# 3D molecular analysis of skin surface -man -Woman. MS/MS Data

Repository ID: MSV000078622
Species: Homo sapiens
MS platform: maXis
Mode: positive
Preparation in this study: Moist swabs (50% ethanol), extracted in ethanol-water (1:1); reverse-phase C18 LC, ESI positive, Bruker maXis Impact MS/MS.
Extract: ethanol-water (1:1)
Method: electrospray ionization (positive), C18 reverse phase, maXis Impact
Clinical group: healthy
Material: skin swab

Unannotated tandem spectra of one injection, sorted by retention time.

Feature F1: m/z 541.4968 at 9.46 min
strong (>30%): 103.0314 158.9055 158.9657 184.8968 200.9748 202.9999 226.9526 270.9771 271.1265 296.3303 309.0040 336.9533 338.9691 404.3219 469.3768 472.8365 473.6893 476.1178 495.1447 498.4990 507.2308 511.3129 511.4164 538.2615 538.4000 538.8018 539.3057 539.3558 539.4209 539.5873

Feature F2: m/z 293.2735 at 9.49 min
strong (>30%): 160.1332
medium (5-30%): 98.0967 140.0757 140.1039 142.1179 158.9598 161.1382 191.9936 199.8565 210.1239 226.9537 257.1880 273.2156 291.1328 291.1565 291.1843 291.2210
weak (<5%): 290.2879

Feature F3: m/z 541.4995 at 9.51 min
strong (>30%): 135.0079 268.9650 270.9780 336.9242 369.7234 406.9529 427.8630 538.3798 539.3127
medium (5-30%): 159.1766 203.8598 226.9477 232.9040 243.9404 270.0038 271.9857 294.9378 338.9589 339.0570 339.9884 340.9725 359.1853 430.9846 458.9455 462.7952 471.3362 488.3622 504.8226 507.2936 539.2393 539.2778 539.3760 539.4220 541.4982

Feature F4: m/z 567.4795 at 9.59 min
strong (>30%): 134.9976 146.1001 200.8987 226.9518 264.8427 266.2826 292.1999 294.9402 362.9245 365.8385 380.0221 405.9803 423.9616 430.9262 430.9356 450.9665 486.1616 488.1424 495.8491 502.9108 527.2521 528.2665 542.8698 558.6591 564.6437 565.0316 565.3249 567.4825
medium (5-30%): 164.9192 300.3415 362.9667 419.2586 430.9764

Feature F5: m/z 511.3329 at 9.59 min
strong (>30%): 142.9384 509.3155 509.5491
medium (5-30%): 123.9458 134.9999 144.9478 160.9541 162.9420 200.0337 255.0066 265.9644 266.0942 269.9908 281.7333 306.8912 324.8598 328.7991 372.0190 390.1633 422.3283 437.8656 441.1112 447.3017 469.3272 479.3496 481.7445 487.9182 494.2065 508.3340 508.7514 509.2722 509.3665 509.4294 509.4698 509.7393

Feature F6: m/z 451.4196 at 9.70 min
strong (>30%): 112.0852 135.0019 162.0487 213.8349 242.9836 248.8690 256.9737 259.8302 299.9478 315.0070 327.9906 353.8940 365.8225 366.4088 381.2907 382.3016 383.3023 383.7271 387.1221 406.8058 407.6611 410.1358 413.2610 443.1228 449.1839 449.3231
medium (5-30%): 257.2609 342.2406

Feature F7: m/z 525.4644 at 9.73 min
strong (>30%): 123.1162 135.0020 136.8534 149.0224 183.0962 184.8885 208.8880 226.9594 230.8885 281.1387 281.9367 298.3476 332.9541 350.0788 359.9056 361.7502 381.1590 414.8243 435.3244 435.4698 444.0075 459.0350 477.8687 505.3362 510.5117 515.8310 522.4644 522.5612 522.5902 522.7282 522.9921 523.2015 523.2834 523.3699 523.5924 523.8617

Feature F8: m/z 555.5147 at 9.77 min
strong (>30%): 132.9869 134.0193 135.0011 158.9510 159.9612 226.9481 270.9730 278.7157 283.8521 285.9951 287.9672 288.9236 290.0037 315.0153 319.9011 331.1746 352.8969 353.9041 354.9182 374.9000 378.3371 410.1898 420.8866 467.0826 467.4998 483.2227 484.1855 517.7325 552.2629 552.3490 552.3888 552.4733 552.6370 553.3930 553.6058

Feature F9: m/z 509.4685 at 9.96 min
strong (>30%): 135.0045 226.9497 233.1744 234.8609 247.0083 316.0115 450.0119 479.1273 507.1712 507.2564 507.3291
medium (5-30%): 234.8944 244.2295 270.9703 306.1149 352.2458 355.2737 361.2323 364.4239 374.0367 374.7992 399.9364 428.9462 455.2998 467.3742 468.3652 484.0708 497.0905 506.9037 507.1188 507.6522

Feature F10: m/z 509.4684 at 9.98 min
strong (>30%): 135.0075 142.9400 216.9252 225.2601 268.9716 283.2618 304.8902 304.9771 306.9437 310.9731 377.0486 427.4556 453.7896 460.2089 460.9392 471.5091 487.9358 507.2087 507.2758 507.3320 507.3782 507.8108
medium (5-30%): 309.1091 373.2290 376.9752 397.7904 415.0925 466.2693

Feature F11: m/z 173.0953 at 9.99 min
strong (>30%): 141.9851 144.0795 145.0844 157.0722 161.1207
medium (5-30%): 165.1646

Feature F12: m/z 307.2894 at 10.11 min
strong (>30%): 136.1003 174.9362 180.0047 190.1312 198.1383 209.9248 267.1533 268.7625 287.1094 305.1621

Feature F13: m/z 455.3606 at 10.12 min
strong (>30%): 150.9725 194.0812 214.0160 221.1338 242.9285 255.9833 267.1440 269.9942 289.0926 292.0233 296.8652 317.9356 329.0339 344.0775 359.0650 362.9211 367.1341 385.9495 401.2203 423.4826 453.2201 453.3237 453.4065
